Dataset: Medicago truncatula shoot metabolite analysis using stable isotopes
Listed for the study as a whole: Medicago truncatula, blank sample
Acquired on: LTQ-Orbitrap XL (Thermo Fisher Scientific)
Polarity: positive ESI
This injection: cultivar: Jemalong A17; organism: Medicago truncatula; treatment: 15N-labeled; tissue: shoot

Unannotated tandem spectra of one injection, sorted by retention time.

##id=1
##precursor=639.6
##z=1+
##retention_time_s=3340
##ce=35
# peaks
{"mz": 205.1, "i": 9.6}
{"mz": 219.0, "i": 6.7}
{"mz": 283.4, "i": 10.3}
{"mz": 311.4, "i": 11.9}
{"mz": 369.3, "i": 8.2}
{"mz": 387.3, "i": 50.2}
{"mz": 389.4, "i": 100.0}
{"mz": 405.0, "i": 10.7}
{"mz": 406.2, "i": 12.5}
{"mz": 407.0, "i": 88.0}
{"mz": 430.1, "i": 8.1}
{"mz": 579.3, "i": 36.7}
{"mz": 580.4, "i": 12.8}
{"mz": 621.4, "i": 28.6}

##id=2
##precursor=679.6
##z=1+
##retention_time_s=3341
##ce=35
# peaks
{"mz": 491.4, "i": 13.7}
{"mz": 563.6, "i": 14.2}
{"mz": 604.2, "i": 14.5}
{"mz": 616.2, "i": 16.3}
{"mz": 619.3, "i": 14.5}
{"mz": 631.4, "i": 20.3}
{"mz": 632.9, "i": 20.9}
{"mz": 634.0, "i": 17.9}
{"mz": 643.2, "i": 53.0}
{"mz": 644.2, "i": 13.3}
{"mz": 659.6, "i": 52.8}
{"mz": 660.6, "i": 56.0}
{"mz": 661.5, "i": 100.0}
{"mz": 662.5, "i": 37.7}

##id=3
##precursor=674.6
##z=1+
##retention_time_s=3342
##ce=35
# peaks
{"mz": 325.5, "i": 17.5}
{"mz": 349.3, "i": 24.2}
{"mz": 486.5, "i": 27.8}
{"mz": 600.5, "i": 17.3}
{"mz": 613.6, "i": 18.2}
{"mz": 614.6, "i": 21.3}
{"mz": 616.6, "i": 24.7}
{"mz": 617.6, "i": 20.6}
{"mz": 628.9, "i": 16.8}
{"mz": 629.7, "i": 18.2}
{"mz": 639.4, "i": 71.7}
{"mz": 656.1, "i": 55.5}
{"mz": 656.8, "i": 100.0}
{"mz": 657.6, "i": 40.0}

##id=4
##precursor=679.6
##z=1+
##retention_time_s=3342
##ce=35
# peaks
{"mz": 329.4, "i": 27.6}
{"mz": 408.5, "i": 24.2}
{"mz": 423.3, "i": 21.6}
{"mz": 424.4, "i": 19.1}
{"mz": 562.3, "i": 18.5}
{"mz": 566.3, "i": 16.7}
{"mz": 595.4, "i": 21.6}
{"mz": 634.5, "i": 20.8}
{"mz": 635.8, "i": 21.4}
{"mz": 649.4, "i": 21.1}
{"mz": 652.7, "i": 16.2}
{"mz": 661.1, "i": 39.0}
{"mz": 662.0, "i": 80.5}
{"mz": 662.7, "i": 100.0}

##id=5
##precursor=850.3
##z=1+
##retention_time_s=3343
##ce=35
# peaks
{"mz": 281.1, "i": 29.9}
{"mz": 355.2, "i": 62.3}
{"mz": 397.3, "i": 17.2}
{"mz": 439.6, "i": 16.8}
{"mz": 503.0, "i": 20.1}
{"mz": 553.0, "i": 17.6}
{"mz": 663.3, "i": 17.1}
{"mz": 761.4, "i": 15.0}
{"mz": 763.7, "i": 21.7}
{"mz": 781.3, "i": 23.3}
{"mz": 789.6, "i": 20.5}
{"mz": 814.5, "i": 100.0}
{"mz": 831.7, "i": 45.2}
{"mz": 832.7, "i": 46.7}

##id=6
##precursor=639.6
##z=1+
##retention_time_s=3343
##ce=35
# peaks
{"mz": 205.2, "i": 9.5}
{"mz": 219.2, "i": 11.1}
{"mz": 283.4, "i": 14.4}
{"mz": 311.4, "i": 14.7}
{"mz": 369.4, "i": 8.7}
{"mz": 387.2, "i": 64.4}
{"mz": 389.4, "i": 100.0}
{"mz": 406.0, "i": 10.1}
{"mz": 406.9, "i": 92.2}
{"mz": 430.1, "i": 10.1}
{"mz": 579.4, "i": 37.4}
{"mz": 580.4, "i": 10.5}
{"mz": 581.6, "i": 7.6}
{"mz": 621.5, "i": 34.5}

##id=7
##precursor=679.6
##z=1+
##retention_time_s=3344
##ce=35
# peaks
{"mz": 591.3, "i": 21.8}
{"mz": 615.4, "i": 30.9}
{"mz": 617.4, "i": 34.1}
{"mz": 618.4, "i": 17.5}
{"mz": 620.2, "i": 27.5}
{"mz": 621.4, "i": 22.7}
{"mz": 631.6, "i": 22.0}
{"mz": 642.6, "i": 20.3}
{"mz": 643.5, "i": 35.6}
{"mz": 659.5, "i": 41.4}
{"mz": 660.6, "i": 36.8}
{"mz": 661.4, "i": 100.0}
{"mz": 662.4, "i": 46.8}
{"mz": 677.6, "i": 31.3}

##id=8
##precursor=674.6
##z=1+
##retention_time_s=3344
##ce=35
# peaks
{"mz": 284.6, "i": 15.5}
{"mz": 349.3, "i": 16.4}
{"mz": 576.4, "i": 16.6}
{"mz": 585.2, "i": 16.7}
{"mz": 586.4, "i": 24.4}
{"mz": 589.4, "i": 14.9}
{"mz": 612.9, "i": 16.3}
{"mz": 615.0, "i": 19.0}
{"mz": 615.7, "i": 14.3}
{"mz": 616.5, "i": 17.4}
{"mz": 629.1, "i": 22.2}
{"mz": 656.1, "i": 26.1}
{"mz": 656.8, "i": 100.0}
{"mz": 657.7, "i": 18.3}

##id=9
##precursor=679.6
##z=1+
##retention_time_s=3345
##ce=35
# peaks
{"mz": 260.4, "i": 17.6}
{"mz": 350.5, "i": 12.8}
{"mz": 410.5, "i": 13.7}
{"mz": 465.4, "i": 13.4}
{"mz": 493.5, "i": 17.5}
{"mz": 549.9, "i": 34.5}
{"mz": 599.2, "i": 14.9}
{"mz": 604.4, "i": 22.8}
{"mz": 619.7, "i": 17.7}
{"mz": 621.8, "i": 14.9}
{"mz": 624.6, "i": 13.6}
{"mz": 634.8, "i": 12.9}
{"mz": 661.6, "i": 85.2}
{"mz": 662.6, "i": 100.0}

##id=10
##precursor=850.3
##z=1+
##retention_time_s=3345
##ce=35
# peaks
{"mz": 267.2, "i": 17.9}
{"mz": 281.1, "i": 23.9}
{"mz": 341.1, "i": 14.2}
{"mz": 355.2, "i": 97.7}
{"mz": 445.1, "i": 24.5}
{"mz": 503.1, "i": 19.0}
{"mz": 541.6, "i": 13.0}
{"mz": 559.6, "i": 20.4}
{"mz": 561.3, "i": 12.6}
{"mz": 719.4, "i": 17.0}
{"mz": 803.8, "i": 16.9}
{"mz": 814.6, "i": 100.0}
{"mz": 831.6, "i": 25.1}
{"mz": 832.7, "i": 28.8}

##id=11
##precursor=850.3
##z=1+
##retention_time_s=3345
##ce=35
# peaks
{"mz": 251.2, "i": 38.8}
{"mz": 325.0, "i": 41.6}
{"mz": 355.1, "i": 84.7}
{"mz": 356.2, "i": 73.7}
{"mz": 541.6, "i": 45.4}
{"mz": 553.8, "i": 63.5}
{"mz": 621.7, "i": 38.5}
{"mz": 637.3, "i": 42.8}
{"mz": 792.6, "i": 39.6}
{"mz": 805.5, "i": 74.1}
{"mz": 815.3, "i": 100.0}
{"mz": 815.9, "i": 79.5}
{"mz": 832.5, "i": 65.0}
{"mz": 833.7, "i": 66.9}

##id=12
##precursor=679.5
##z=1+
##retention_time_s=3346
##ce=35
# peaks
{"mz": 351.4, "i": 17.9}
{"mz": 490.4, "i": 17.5}
{"mz": 617.5, "i": 28.0}
{"mz": 619.7, "i": 22.7}
{"mz": 621.4, "i": 20.6}
{"mz": 623.3, "i": 20.6}
{"mz": 631.6, "i": 37.4}
{"mz": 632.7, "i": 20.0}
{"mz": 643.5, "i": 49.8}
{"mz": 644.7, "i": 19.6}
{"mz": 659.6, "i": 31.5}
{"mz": 660.7, "i": 30.5}
{"mz": 661.5, "i": 100.0}
{"mz": 662.6, "i": 47.0}

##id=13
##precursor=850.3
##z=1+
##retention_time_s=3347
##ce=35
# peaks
{"mz": 281.1, "i": 31.7}
{"mz": 355.1, "i": 93.6}
{"mz": 371.0, "i": 35.2}
{"mz": 428.9, "i": 21.7}
{"mz": 502.8, "i": 47.3}
{"mz": 515.2, "i": 24.5}
{"mz": 540.5, "i": 27.7}
{"mz": 706.3, "i": 27.2}
{"mz": 765.2, "i": 25.1}
{"mz": 789.7, "i": 21.4}
{"mz": 813.7, "i": 57.6}
{"mz": 814.7, "i": 100.0}
{"mz": 831.7, "i": 96.6}
{"mz": 832.7, "i": 30.6}

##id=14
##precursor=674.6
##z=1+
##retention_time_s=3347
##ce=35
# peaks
{"mz": 349.2, "i": 56.4}
{"mz": 544.5, "i": 29.1}
{"mz": 576.7, "i": 46.0}
{"mz": 586.6, "i": 33.4}
{"mz": 611.5, "i": 31.2}
{"mz": 615.1, "i": 59.4}
{"mz": 616.0, "i": 33.6}
{"mz": 616.6, "i": 38.8}
{"mz": 628.6, "i": 29.6}
{"mz": 629.6, "i": 43.3}
{"mz": 639.0, "i": 78.0}
{"mz": 655.9, "i": 65.6}
{"mz": 656.8, "i": 100.0}
{"mz": 657.6, "i": 52.8}

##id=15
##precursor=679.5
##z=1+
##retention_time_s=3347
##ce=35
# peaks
{"mz": 392.7, "i": 10.1}
{"mz": 410.5, "i": 9.6}
{"mz": 414.7, "i": 16.8}
{"mz": 479.2, "i": 10.2}
{"mz": 526.8, "i": 9.4}
{"mz": 590.7, "i": 10.2}
{"mz": 594.3, "i": 17.0}
{"mz": 606.2, "i": 10.8}
{"mz": 617.2, "i": 21.6}
{"mz": 619.4, "i": 15.9}
{"mz": 624.5, "i": 9.7}
{"mz": 635.4, "i": 22.6}
{"mz": 661.7, "i": 43.1}
{"mz": 662.6, "i": 100.0}

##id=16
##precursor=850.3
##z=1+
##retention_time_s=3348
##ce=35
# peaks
{"mz": 354.9, "i": 96.4}
{"mz": 356.2, "i": 62.4}
{"mz": 371.1, "i": 38.0}
{"mz": 429.1, "i": 35.4}
{"mz": 429.9, "i": 35.8}
{"mz": 439.3, "i": 35.8}
{"mz": 553.7, "i": 42.9}
{"mz": 554.9, "i": 40.9}
{"mz": 562.7, "i": 35.6}
{"mz": 637.4, "i": 45.0}
{"mz": 815.0, "i": 86.7}
{"mz": 815.8, "i": 100.0}
{"mz": 833.2, "i": 96.4}
{"mz": 833.9, "i": 78.6}

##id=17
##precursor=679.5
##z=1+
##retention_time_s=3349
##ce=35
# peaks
{"mz": 421.3, "i": 13.8}
{"mz": 615.8, "i": 13.3}
{"mz": 616.7, "i": 12.9}
{"mz": 617.5, "i": 18.8}
{"mz": 619.7, "i": 16.7}
{"mz": 623.4, "i": 12.7}
{"mz": 631.5, "i": 15.8}
{"mz": 633.5, "i": 22.7}
{"mz": 643.6, "i": 21.8}
{"mz": 659.6, "i": 26.7}
{"mz": 660.4, "i": 17.5}
{"mz": 661.3, "i": 100.0}
{"mz": 662.3, "i": 24.7}
{"mz": 677.4, "i": 22.2}

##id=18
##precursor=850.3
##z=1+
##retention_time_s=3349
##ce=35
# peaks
{"mz": 325.4, "i": 24.6}
{"mz": 341.0, "i": 28.0}
{"mz": 355.2, "i": 91.2}
{"mz": 429.2, "i": 24.3}
{"mz": 445.0, "i": 38.2}
{"mz": 502.9, "i": 40.8}
{"mz": 576.7, "i": 25.1}
{"mz": 592.5, "i": 25.0}
{"mz": 701.7, "i": 21.6}
{"mz": 781.5, "i": 20.7}
{"mz": 813.7, "i": 20.8}
{"mz": 814.7, "i": 100.0}
{"mz": 831.8, "i": 48.2}
{"mz": 832.9, "i": 26.6}

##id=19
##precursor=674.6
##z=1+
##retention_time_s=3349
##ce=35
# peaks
{"mz": 335.3, "i": 13.1}
{"mz": 379.7, "i": 13.9}
{"mz": 403.4, "i": 17.2}
{"mz": 574.6, "i": 12.8}
{"mz": 576.5, "i": 43.6}
{"mz": 585.5, "i": 22.1}
{"mz": 600.5, "i": 14.6}
{"mz": 614.5, "i": 15.8}
{"mz": 615.5, "i": 14.4}
{"mz": 616.8, "i": 40.4}
{"mz": 621.0, "i": 14.0}
{"mz": 639.2, "i": 31.7}
{"mz": 656.5, "i": 100.0}
{"mz": 657.5, "i": 25.1}

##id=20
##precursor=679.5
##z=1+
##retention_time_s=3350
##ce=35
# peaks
{"mz": 325.4, "i": 18.8}
{"mz": 402.6, "i": 16.1}
{"mz": 410.5, "i": 12.5}
{"mz": 492.5, "i": 17.5}
{"mz": 505.9, "i": 24.9}
{"mz": 550.5, "i": 22.7}
{"mz": 599.6, "i": 15.3}
{"mz": 606.3, "i": 30.9}
{"mz": 620.6, "i": 14.2}
{"mz": 632.6, "i": 15.2}
{"mz": 635.1, "i": 32.3}
{"mz": 645.0, "i": 12.4}
{"mz": 661.8, "i": 49.1}
{"mz": 662.7, "i": 100.0}

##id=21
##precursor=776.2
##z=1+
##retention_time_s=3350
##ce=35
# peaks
{"mz": 267.2, "i": 9.1}
{"mz": 281.2, "i": 20.7}
{"mz": 341.1, "i": 9.3}
{"mz": 355.0, "i": 10.2}
{"mz": 370.9, "i": 9.7}
{"mz": 429.1, "i": 17.0}
{"mz": 444.9, "i": 13.6}
{"mz": 503.2, "i": 26.3}
{"mz": 613.5, "i": 100.0}
{"mz": 614.6, "i": 9.0}
{"mz": 715.7, "i": 19.7}
{"mz": 739.9, "i": 22.7}
{"mz": 740.7, "i": 46.7}
{"mz": 757.6, "i": 28.3}

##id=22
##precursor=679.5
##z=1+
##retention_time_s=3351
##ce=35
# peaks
{"mz": 421.3, "i": 27.2}
{"mz": 433.5, "i": 21.7}
{"mz": 517.7, "i": 20.7}
{"mz": 617.2, "i": 36.6}
{"mz": 619.3, "i": 36.2}
{"mz": 622.0, "i": 29.9}
{"mz": 633.4, "i": 33.0}
{"mz": 634.8, "i": 26.0}
{"mz": 643.5, "i": 68.4}
{"mz": 644.6, "i": 23.4}
{"mz": 659.7, "i": 29.8}
{"mz": 661.1, "i": 100.0}
{"mz": 661.7, "i": 82.4}
{"mz": 662.6, "i": 81.3}

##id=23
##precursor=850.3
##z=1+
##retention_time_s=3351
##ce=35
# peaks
{"mz": 341.1, "i": 30.6}
{"mz": 355.2, "i": 83.2}
{"mz": 445.2, "i": 34.0}
{"mz": 503.0, "i": 61.9}
{"mz": 507.8, "i": 24.5}
{"mz": 551.5, "i": 32.0}
{"mz": 685.0, "i": 26.4}
{"mz": 687.6, "i": 33.5}
{"mz": 765.5, "i": 23.7}
{"mz": 786.8, "i": 25.5}
{"mz": 789.3, "i": 33.4}
{"mz": 814.5, "i": 100.0}
{"mz": 831.7, "i": 68.7}
{"mz": 832.8, "i": 45.6}

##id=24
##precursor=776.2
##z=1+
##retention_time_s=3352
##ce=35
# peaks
{"mz": 281.2, "i": 19.4}
{"mz": 341.1, "i": 8.4}
{"mz": 355.1, "i": 8.9}
{"mz": 371.0, "i": 13.5}
{"mz": 429.0, "i": 14.3}
{"mz": 503.0, "i": 21.7}
{"mz": 519.2, "i": 11.6}
{"mz": 613.6, "i": 100.0}
{"mz": 614.8, "i": 9.9}
{"mz": 701.7, "i": 7.9}
{"mz": 715.7, "i": 16.9}
{"mz": 739.6, "i": 8.3}
{"mz": 740.7, "i": 64.1}
{"mz": 757.6, "i": 22.5}

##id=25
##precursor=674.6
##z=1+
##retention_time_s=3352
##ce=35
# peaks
{"mz": 349.0, "i": 56.2}
{"mz": 415.5, "i": 27.6}
{"mz": 437.6, "i": 18.8}
{"mz": 544.5, "i": 26.6}
{"mz": 576.6, "i": 30.0}
{"mz": 586.7, "i": 19.6}
{"mz": 611.5, "i": 19.3}
{"mz": 614.6, "i": 56.7}
{"mz": 616.8, "i": 48.6}
{"mz": 617.5, "i": 31.1}
{"mz": 629.4, "i": 28.7}
{"mz": 639.4, "i": 33.0}
{"mz": 656.6, "i": 100.0}
{"mz": 657.6, "i": 37.0}

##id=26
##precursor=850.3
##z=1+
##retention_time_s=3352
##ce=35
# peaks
{"mz": 281.3, "i": 33.2}
{"mz": 355.1, "i": 34.4}
{"mz": 356.3, "i": 48.4}
{"mz": 503.5, "i": 21.7}
{"mz": 543.4, "i": 25.0}
{"mz": 557.5, "i": 18.9}
{"mz": 559.6, "i": 16.1}
{"mz": 637.2, "i": 19.8}
{"mz": 782.3, "i": 22.9}
{"mz": 790.9, "i": 18.4}
{"mz": 805.6, "i": 37.1}
{"mz": 815.6, "i": 100.0}
{"mz": 832.6, "i": 49.5}
{"mz": 833.7, "i": 42.3}

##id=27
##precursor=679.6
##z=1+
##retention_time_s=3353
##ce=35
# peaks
{"mz": 339.4, "i": 16.8}
{"mz": 365.3, "i": 18.4}
{"mz": 367.3, "i": 17.8}
{"mz": 617.1, "i": 17.1}
{"mz": 617.7, "i": 21.3}
{"mz": 619.6, "i": 17.3}
{"mz": 621.5, "i": 20.6}
{"mz": 631.6, "i": 19.7}
{"mz": 633.5, "i": 20.5}
{"mz": 643.5, "i": 25.6}
{"mz": 659.6, "i": 43.8}
{"mz": 660.6, "i": 21.8}
{"mz": 661.3, "i": 100.0}
{"mz": 662.6, "i": 66.5}

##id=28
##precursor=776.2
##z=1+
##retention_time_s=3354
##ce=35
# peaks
{"mz": 281.1, "i": 24.0}
{"mz": 355.1, "i": 9.5}
{"mz": 371.0, "i": 22.5}
{"mz": 429.0, "i": 21.4}
{"mz": 445.0, "i": 13.2}
{"mz": 502.9, "i": 42.8}
{"mz": 519.3, "i": 14.8}
{"mz": 613.6, "i": 100.0}
{"mz": 614.5, "i": 21.3}
{"mz": 715.7, "i": 10.7}
{"mz": 717.8, "i": 10.0}
{"mz": 740.0, "i": 27.3}
{"mz": 740.7, "i": 50.9}
{"mz": 757.7, "i": 30.2}

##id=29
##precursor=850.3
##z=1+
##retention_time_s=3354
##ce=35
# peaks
{"mz": 281.2, "i": 14.9}
{"mz": 341.1, "i": 10.6}
{"mz": 355.2, "i": 48.2}
{"mz": 371.1, "i": 10.5}
{"mz": 429.1, "i": 17.9}
{"mz": 445.0, "i": 11.4}
{"mz": 502.9, "i": 18.4}
{"mz": 576.9, "i": 9.7}
{"mz": 581.4, "i": 9.8}
{"mz": 647.5, "i": 10.3}
{"mz": 764.6, "i": 24.6}
{"mz": 814.7, "i": 100.0}
{"mz": 831.8, "i": 30.4}
{"mz": 832.6, "i": 24.1}

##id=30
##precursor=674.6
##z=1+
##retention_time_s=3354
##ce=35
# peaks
{"mz": 348.8, "i": 17.4}
{"mz": 349.4, "i": 31.2}
{"mz": 419.3, "i": 18.9}
{"mz": 516.2, "i": 14.2}
{"mz": 576.6, "i": 26.5}
{"mz": 585.9, "i": 31.1}
{"mz": 589.7, "i": 18.3}
{"mz": 611.5, "i": 23.5}
{"mz": 614.7, "i": 29.4}
{"mz": 616.7, "i": 25.6}
{"mz": 617.6, "i": 18.7}
{"mz": 639.3, "i": 32.5}
{"mz": 656.3, "i": 100.0}
{"mz": 657.5, "i": 32.5}

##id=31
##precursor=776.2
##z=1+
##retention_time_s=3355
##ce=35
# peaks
{"mz": 281.2, "i": 34.2}
{"mz": 282.2, "i": 21.4}
{"mz": 298.1, "i": 21.4}
{"mz": 371.0, "i": 16.9}
{"mz": 430.1, "i": 34.4}
{"mz": 445.7, "i": 23.9}
{"mz": 502.8, "i": 22.9}
{"mz": 503.8, "i": 44.8}
{"mz": 614.5, "i": 70.3}
{"mz": 615.5, "i": 20.3}
{"mz": 717.1, "i": 19.8}
{"mz": 741.1, "i": 36.2}
{"mz": 741.9, "i": 100.0}
{"mz": 759.7, "i": 44.5}

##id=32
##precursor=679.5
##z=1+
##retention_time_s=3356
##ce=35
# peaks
{"mz": 365.3, "i": 24.4}
{"mz": 459.5, "i": 22.5}
{"mz": 491.4, "i": 23.7}
{"mz": 591.4, "i": 22.5}
{"mz": 615.5, "i": 24.8}
{"mz": 631.5, "i": 40.0}
{"mz": 633.7, "i": 23.6}
{"mz": 634.9, "i": 29.5}
{"mz": 643.6, "i": 31.7}
{"mz": 659.6, "i": 47.8}
{"mz": 660.9, "i": 100.0}
{"mz": 661.7, "i": 99.3}
{"mz": 662.5, "i": 46.1}
{"mz": 677.7, "i": 23.0}

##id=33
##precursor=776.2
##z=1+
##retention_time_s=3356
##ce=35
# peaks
{"mz": 281.2, "i": 50.5}
{"mz": 355.1, "i": 24.9}
{"mz": 371.1, "i": 20.8}
{"mz": 429.0, "i": 21.9}
{"mz": 475.5, "i": 13.0}
{"mz": 503.0, "i": 48.1}
{"mz": 518.8, "i": 18.0}
{"mz": 613.6, "i": 100.0}
{"mz": 614.5, "i": 13.8}
{"mz": 715.6, "i": 12.9}
{"mz": 739.7, "i": 24.5}
{"mz": 740.7, "i": 92.7}
{"mz": 757.7, "i": 34.8}
{"mz": 758.7, "i": 18.2}

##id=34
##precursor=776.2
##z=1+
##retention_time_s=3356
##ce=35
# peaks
{"mz": 281.1, "i": 17.7}
{"mz": 282.2, "i": 15.4}
{"mz": 371.0, "i": 14.4}
{"mz": 372.0, "i": 15.0}
{"mz": 429.0, "i": 10.0}
{"mz": 430.1, "i": 16.2}
{"mz": 446.1, "i": 10.7}
{"mz": 503.8, "i": 32.4}
{"mz": 587.3, "i": 12.3}
{"mz": 614.5, "i": 32.2}
{"mz": 716.3, "i": 11.7}
{"mz": 741.6, "i": 100.0}
{"mz": 758.8, "i": 11.3}
{"mz": 759.5, "i": 9.2}

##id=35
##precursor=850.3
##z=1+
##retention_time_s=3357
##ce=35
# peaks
{"mz": 281.1, "i": 16.4}
{"mz": 341.2, "i": 35.1}
{"mz": 355.2, "i": 91.5}
{"mz": 429.1, "i": 20.3}
{"mz": 445.3, "i": 16.7}
{"mz": 489.5, "i": 22.5}
{"mz": 502.9, "i": 27.8}
{"mz": 677.5, "i": 19.5}
{"mz": 775.2, "i": 18.6}
{"mz": 781.6, "i": 22.3}
{"mz": 789.6, "i": 34.2}
{"mz": 814.7, "i": 100.0}
{"mz": 831.8, "i": 39.7}
{"mz": 832.6, "i": 25.5}

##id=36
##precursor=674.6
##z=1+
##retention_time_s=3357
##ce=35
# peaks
{"mz": 218.4, "i": 30.7}
{"mz": 349.3, "i": 51.3}
{"mz": 363.0, "i": 32.7}
{"mz": 405.2, "i": 31.0}
{"mz": 419.2, "i": 24.5}
{"mz": 458.4, "i": 30.5}
{"mz": 576.6, "i": 25.2}
{"mz": 615.7, "i": 59.1}
{"mz": 616.6, "i": 29.5}
{"mz": 628.7, "i": 38.5}
{"mz": 637.8, "i": 23.8}
{"mz": 639.0, "i": 25.7}
{"mz": 656.2, "i": 100.0}
{"mz": 656.9, "i": 98.3}

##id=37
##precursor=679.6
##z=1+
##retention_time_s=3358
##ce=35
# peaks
{"mz": 336.4, "i": 16.1}
{"mz": 407.4, "i": 19.0}
{"mz": 491.4, "i": 18.1}
{"mz": 605.3, "i": 15.3}
{"mz": 615.7, "i": 18.2}
{"mz": 617.5, "i": 76.4}
{"mz": 632.6, "i": 20.4}
{"mz": 633.8, "i": 37.5}
{"mz": 643.2, "i": 35.8}
{"mz": 644.0, "i": 15.3}
{"mz": 659.6, "i": 39.4}
{"mz": 660.6, "i": 43.2}
{"mz": 661.4, "i": 100.0}
{"mz": 662.5, "i": 43.9}

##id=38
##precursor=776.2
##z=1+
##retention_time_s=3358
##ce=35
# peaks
{"mz": 281.3, "i": 37.7}
{"mz": 341.1, "i": 19.8}
{"mz": 371.2, "i": 28.5}
{"mz": 429.1, "i": 47.5}
{"mz": 445.1, "i": 18.5}
{"mz": 503.0, "i": 64.2}
{"mz": 519.0, "i": 31.1}
{"mz": 613.6, "i": 49.4}
{"mz": 715.7, "i": 34.5}
{"mz": 729.3, "i": 19.3}
{"mz": 739.7, "i": 18.5}
{"mz": 740.6, "i": 100.0}
{"mz": 757.6, "i": 37.7}
{"mz": 758.5, "i": 28.1}

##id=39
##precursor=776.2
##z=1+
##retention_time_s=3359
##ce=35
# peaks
{"mz": 281.1, "i": 33.5}
{"mz": 282.1, "i": 34.4}
{"mz": 371.2, "i": 24.6}
{"mz": 430.0, "i": 27.3}
{"mz": 502.9, "i": 25.8}
{"mz": 503.9, "i": 32.2}
{"mz": 614.0, "i": 18.3}
{"mz": 614.6, "i": 40.4}
{"mz": 716.6, "i": 22.7}
{"mz": 717.8, "i": 19.3}
{"mz": 741.0, "i": 51.5}
{"mz": 741.8, "i": 100.0}
{"mz": 758.6, "i": 41.4}
{"mz": 759.7, "i": 69.1}

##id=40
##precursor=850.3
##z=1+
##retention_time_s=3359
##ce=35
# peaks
{"mz": 267.1, "i": 20.9}
{"mz": 281.0, "i": 42.3}
{"mz": 355.1, "i": 81.5}
{"mz": 371.0, "i": 43.7}
{"mz": 429.0, "i": 24.8}
{"mz": 503.0, "i": 23.4}
{"mz": 719.3, "i": 20.0}
{"mz": 765.1, "i": 36.0}
{"mz": 781.6, "i": 32.7}
{"mz": 789.6, "i": 34.5}
{"mz": 814.2, "i": 58.4}
{"mz": 814.8, "i": 100.0}
{"mz": 831.6, "i": 48.4}
{"mz": 832.5, "i": 45.6}

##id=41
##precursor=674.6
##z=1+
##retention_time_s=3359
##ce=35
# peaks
{"mz": 349.2, "i": 30.1}
{"mz": 363.2, "i": 17.4}
{"mz": 419.4, "i": 29.9}
{"mz": 544.3, "i": 19.7}
{"mz": 586.1, "i": 22.6}
{"mz": 587.0, "i": 17.3}
{"mz": 614.7, "i": 34.6}
{"mz": 628.6, "i": 22.2}
{"mz": 629.6, "i": 21.1}
{"mz": 638.7, "i": 18.7}
{"mz": 639.5, "i": 46.7}
{"mz": 656.2, "i": 100.0}
{"mz": 656.9, "i": 43.0}
{"mz": 657.8, "i": 25.5}

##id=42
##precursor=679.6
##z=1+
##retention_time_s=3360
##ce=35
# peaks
{"mz": 417.3, "i": 19.2}
{"mz": 433.5, "i": 18.6}
{"mz": 549.5, "i": 20.0}
{"mz": 617.5, "i": 19.3}
{"mz": 619.4, "i": 21.3}
{"mz": 631.4, "i": 37.4}
{"mz": 633.4, "i": 23.1}
{"mz": 634.5, "i": 22.2}
{"mz": 643.4, "i": 43.0}
{"mz": 644.7, "i": 19.1}
{"mz": 659.6, "i": 43.2}
{"mz": 660.8, "i": 57.3}
{"mz": 661.5, "i": 100.0}
{"mz": 662.5, "i": 41.3}

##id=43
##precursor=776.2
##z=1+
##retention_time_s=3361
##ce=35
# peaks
{"mz": 281.2, "i": 33.2}
{"mz": 355.2, "i": 12.7}
{"mz": 371.1, "i": 35.4}
{"mz": 429.1, "i": 35.7}
{"mz": 445.0, "i": 28.2}
{"mz": 503.0, "i": 72.9}
{"mz": 518.9, "i": 18.1}
{"mz": 601.6, "i": 16.9}
{"mz": 613.6, "i": 55.6}
{"mz": 617.4, "i": 16.1}
{"mz": 715.6, "i": 20.8}
{"mz": 740.2, "i": 70.9}
{"mz": 740.8, "i": 100.0}
{"mz": 757.6, "i": 57.9}

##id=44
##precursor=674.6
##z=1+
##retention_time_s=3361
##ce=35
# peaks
{"mz": 419.4, "i": 32.8}
{"mz": 530.6, "i": 25.7}
{"mz": 574.6, "i": 25.2}
{"mz": 576.5, "i": 35.2}
{"mz": 585.5, "i": 33.6}
{"mz": 592.8, "i": 27.7}
{"mz": 615.5, "i": 41.5}
{"mz": 616.6, "i": 71.6}
{"mz": 629.0, "i": 32.2}
{"mz": 638.8, "i": 96.8}
{"mz": 639.5, "i": 38.6}
{"mz": 645.4, "i": 34.6}
{"mz": 656.3, "i": 100.0}
{"mz": 657.1, "i": 36.9}

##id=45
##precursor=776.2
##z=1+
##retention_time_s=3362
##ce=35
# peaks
{"mz": 281.1, "i": 27.3}
{"mz": 340.8, "i": 19.3}
{"mz": 371.1, "i": 23.0}
{"mz": 430.0, "i": 27.3}
{"mz": 503.2, "i": 21.8}
{"mz": 504.0, "i": 35.2}
{"mz": 563.5, "i": 29.8}
{"mz": 614.6, "i": 41.7}
{"mz": 687.8, "i": 20.6}
{"mz": 689.1, "i": 29.1}
{"mz": 741.6, "i": 100.0}
{"mz": 745.9, "i": 21.0}
{"mz": 758.7, "i": 57.8}
{"mz": 759.6, "i": 32.7}

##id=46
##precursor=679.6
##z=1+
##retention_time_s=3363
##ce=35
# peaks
{"mz": 317.2, "i": 20.8}
{"mz": 365.4, "i": 21.6}
{"mz": 561.6, "i": 22.0}
{"mz": 563.4, "i": 17.6}
{"mz": 593.6, "i": 24.8}
{"mz": 617.8, "i": 23.7}
{"mz": 619.2, "i": 39.0}
{"mz": 633.8, "i": 38.4}
{"mz": 643.6, "i": 54.2}
{"mz": 659.6, "i": 39.3}
{"mz": 660.5, "i": 43.7}
{"mz": 661.5, "i": 100.0}
{"mz": 662.5, "i": 28.6}
{"mz": 677.6, "i": 21.4}

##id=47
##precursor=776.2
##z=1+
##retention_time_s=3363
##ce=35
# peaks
{"mz": 267.0, "i": 24.0}
{"mz": 281.3, "i": 82.1}
{"mz": 355.2, "i": 36.9}
{"mz": 370.8, "i": 43.7}
{"mz": 429.1, "i": 53.3}
{"mz": 445.0, "i": 24.4}
{"mz": 503.0, "i": 96.8}
{"mz": 519.7, "i": 36.9}
{"mz": 613.6, "i": 90.8}
{"mz": 701.6, "i": 24.5}
{"mz": 715.7, "i": 39.2}
{"mz": 740.3, "i": 100.0}
{"mz": 741.0, "i": 94.5}
{"mz": 757.9, "i": 64.3}

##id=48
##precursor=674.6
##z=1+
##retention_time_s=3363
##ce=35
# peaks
{"mz": 333.6, "i": 21.2}
{"mz": 349.4, "i": 46.0}
{"mz": 517.9, "i": 18.9}
{"mz": 585.7, "i": 33.5}
{"mz": 600.4, "i": 19.6}
{"mz": 611.1, "i": 28.7}
{"mz": 614.7, "i": 48.1}
{"mz": 616.8, "i": 32.5}
{"mz": 627.6, "i": 18.8}
{"mz": 629.8, "i": 18.6}
{"mz": 639.6, "i": 27.4}
{"mz": 655.7, "i": 36.6}
{"mz": 656.6, "i": 100.0}
{"mz": 657.5, "i": 53.0}

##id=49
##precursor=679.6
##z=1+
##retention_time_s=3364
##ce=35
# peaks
{"mz": 238.8, "i": 28.8}
{"mz": 350.2, "i": 31.7}
{"mz": 394.7, "i": 26.7}
{"mz": 402.4, "i": 30.6}
{"mz": 450.7, "i": 23.2}
{"mz": 578.8, "i": 28.0}
{"mz": 608.9, "i": 39.7}
{"mz": 620.3, "i": 40.0}
{"mz": 634.6, "i": 27.9}
{"mz": 635.9, "i": 24.3}
{"mz": 636.7, "i": 23.2}
{"mz": 661.9, "i": 69.8}
{"mz": 662.6, "i": 100.0}
{"mz": 663.3, "i": 41.2}

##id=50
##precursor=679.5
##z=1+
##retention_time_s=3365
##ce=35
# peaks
{"mz": 447.4, "i": 15.8}
{"mz": 559.6, "i": 14.3}
{"mz": 605.6, "i": 13.3}
{"mz": 617.5, "i": 24.5}
{"mz": 619.5, "i": 23.2}
{"mz": 631.2, "i": 24.3}
{"mz": 634.4, "i": 14.7}
{"mz": 643.0, "i": 19.2}
{"mz": 643.8, "i": 27.6}
{"mz": 644.5, "i": 12.3}
{"mz": 659.5, "i": 25.6}
{"mz": 660.7, "i": 37.6}
{"mz": 661.5, "i": 100.0}
{"mz": 662.5, "i": 18.1}

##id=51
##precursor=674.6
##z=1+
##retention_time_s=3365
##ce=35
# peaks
{"mz": 335.6, "i": 14.6}
{"mz": 349.4, "i": 13.6}
{"mz": 419.4, "i": 15.1}
{"mz": 544.1, "i": 27.8}
{"mz": 576.0, "i": 16.4}
{"mz": 576.7, "i": 24.4}
{"mz": 586.5, "i": 17.0}
{"mz": 614.2, "i": 23.1}
{"mz": 615.8, "i": 23.6}
{"mz": 616.6, "i": 16.7}
{"mz": 628.6, "i": 40.2}
{"mz": 638.6, "i": 13.9}
{"mz": 639.7, "i": 28.8}
{"mz": 656.6, "i": 100.0}

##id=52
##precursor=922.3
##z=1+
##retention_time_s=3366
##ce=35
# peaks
{"mz": 267.1, "i": 17.9}
{"mz": 281.1, "i": 26.0}
{"mz": 325.1, "i": 45.4}
{"mz": 341.1, "i": 56.3}
{"mz": 355.2, "i": 77.2}
{"mz": 371.0, "i": 100.0}
{"mz": 429.1, "i": 66.6}
{"mz": 445.0, "i": 95.6}
{"mz": 503.2, "i": 14.3}
{"mz": 518.8, "i": 19.1}
{"mz": 643.1, "i": 32.0}
{"mz": 836.7, "i": 29.5}
{"mz": 903.5, "i": 36.0}
{"mz": 904.6, "i": 15.1}

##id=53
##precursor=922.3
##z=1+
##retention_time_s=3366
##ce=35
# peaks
{"mz": 267.1, "i": 29.9}
{"mz": 325.2, "i": 23.7}
{"mz": 341.2, "i": 45.2}
{"mz": 355.2, "i": 68.1}
{"mz": 356.3, "i": 31.8}
{"mz": 371.1, "i": 100.0}
{"mz": 372.1, "i": 43.0}
{"mz": 429.0, "i": 27.3}
{"mz": 445.0, "i": 54.5}
{"mz": 446.1, "i": 48.8}
{"mz": 518.8, "i": 29.5}
{"mz": 519.8, "i": 23.3}
{"mz": 837.7, "i": 29.6}
{"mz": 904.3, "i": 24.2}

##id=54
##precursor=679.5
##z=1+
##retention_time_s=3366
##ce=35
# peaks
{"mz": 311.6, "i": 18.4}
{"mz": 358.0, "i": 16.0}
{"mz": 410.7, "i": 15.8}
{"mz": 451.3, "i": 15.8}
{"mz": 506.5, "i": 18.1}
{"mz": 560.2, "i": 15.9}
{"mz": 606.5, "i": 18.8}
{"mz": 616.2, "i": 17.2}
{"mz": 620.5, "i": 43.7}
{"mz": 627.2, "i": 16.7}
{"mz": 635.5, "i": 36.0}
{"mz": 645.8, "i": 22.5}
{"mz": 662.5, "i": 100.0}
{"mz": 663.3, "i": 53.7}

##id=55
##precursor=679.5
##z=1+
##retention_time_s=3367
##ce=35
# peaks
{"mz": 421.5, "i": 30.0}
{"mz": 617.5, "i": 21.8}
{"mz": 618.9, "i": 23.4}
{"mz": 619.6, "i": 44.1}
{"mz": 631.5, "i": 39.2}
{"mz": 633.3, "i": 22.2}
{"mz": 634.2, "i": 28.0}
{"mz": 643.4, "i": 39.1}
{"mz": 644.5, "i": 25.6}
{"mz": 659.6, "i": 62.9}
{"mz": 660.7, "i": 100.0}
{"mz": 661.8, "i": 78.2}
{"mz": 662.6, "i": 27.2}
{"mz": 677.6, "i": 24.7}

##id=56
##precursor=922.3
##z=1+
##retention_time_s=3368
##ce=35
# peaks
{"mz": 267.0, "i": 15.9}
{"mz": 281.2, "i": 33.6}
{"mz": 325.1, "i": 23.8}
{"mz": 341.1, "i": 34.7}
{"mz": 355.2, "i": 58.8}
{"mz": 371.1, "i": 98.7}
{"mz": 429.1, "i": 39.3}
{"mz": 445.0, "i": 100.0}
{"mz": 518.9, "i": 18.3}
{"mz": 643.3, "i": 20.8}
{"mz": 837.0, "i": 15.0}
{"mz": 863.4, "i": 10.6}
{"mz": 875.3, "i": 11.9}
{"mz": 903.5, "i": 24.0}

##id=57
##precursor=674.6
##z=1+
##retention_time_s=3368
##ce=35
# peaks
{"mz": 349.2, "i": 46.4}
{"mz": 350.6, "i": 45.4}
{"mz": 363.3, "i": 59.9}
{"mz": 393.3, "i": 33.7}
{"mz": 395.3, "i": 42.5}
{"mz": 530.9, "i": 34.5}
{"mz": 589.9, "i": 36.1}
{"mz": 600.3, "i": 59.2}
{"mz": 614.6, "i": 50.0}
{"mz": 616.6, "i": 53.5}
{"mz": 638.9, "i": 37.0}
{"mz": 639.5, "i": 86.7}
{"mz": 656.5, "i": 100.0}
{"mz": 657.3, "i": 91.7}

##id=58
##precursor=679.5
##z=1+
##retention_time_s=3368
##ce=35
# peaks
{"mz": 386.6, "i": 13.4}
{"mz": 427.4, "i": 13.2}
{"mz": 478.7, "i": 13.3}
{"mz": 479.7, "i": 10.8}
{"mz": 484.5, "i": 10.7}
{"mz": 547.9, "i": 10.6}
{"mz": 592.5, "i": 22.7}
{"mz": 605.5, "i": 16.1}
{"mz": 606.6, "i": 33.8}
{"mz": 617.5, "i": 22.8}
{"mz": 620.8, "i": 14.7}
{"mz": 644.0, "i": 11.7}
{"mz": 648.5, "i": 11.3}
{"mz": 662.5, "i": 100.0}

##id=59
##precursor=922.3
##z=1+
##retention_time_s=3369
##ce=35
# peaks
{"mz": 267.1, "i": 18.8}
{"mz": 281.4, "i": 22.8}
{"mz": 325.1, "i": 35.5}
{"mz": 341.1, "i": 42.7}
{"mz": 355.1, "i": 51.7}
{"mz": 356.2, "i": 32.2}
{"mz": 371.0, "i": 94.6}
{"mz": 429.0, "i": 58.7}
{"mz": 430.1, "i": 25.7}
{"mz": 445.0, "i": 100.0}
{"mz": 446.1, "i": 25.7}
{"mz": 518.8, "i": 15.4}
{"mz": 837.7, "i": 17.9}
{"mz": 905.7, "i": 19.5}

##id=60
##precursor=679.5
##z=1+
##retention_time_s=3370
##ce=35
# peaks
{"mz": 350.5, "i": 31.4}
{"mz": 365.4, "i": 32.6}
{"mz": 617.7, "i": 25.1}
{"mz": 618.8, "i": 30.6}
{"mz": 619.6, "i": 24.8}
{"mz": 623.0, "i": 24.8}
{"mz": 631.5, "i": 47.9}
{"mz": 632.7, "i": 23.4}
{"mz": 633.6, "i": 32.3}
{"mz": 643.3, "i": 74.5}
{"mz": 659.5, "i": 36.9}
{"mz": 660.6, "i": 65.6}
{"mz": 661.5, "i": 100.0}
{"mz": 662.7, "i": 50.4}
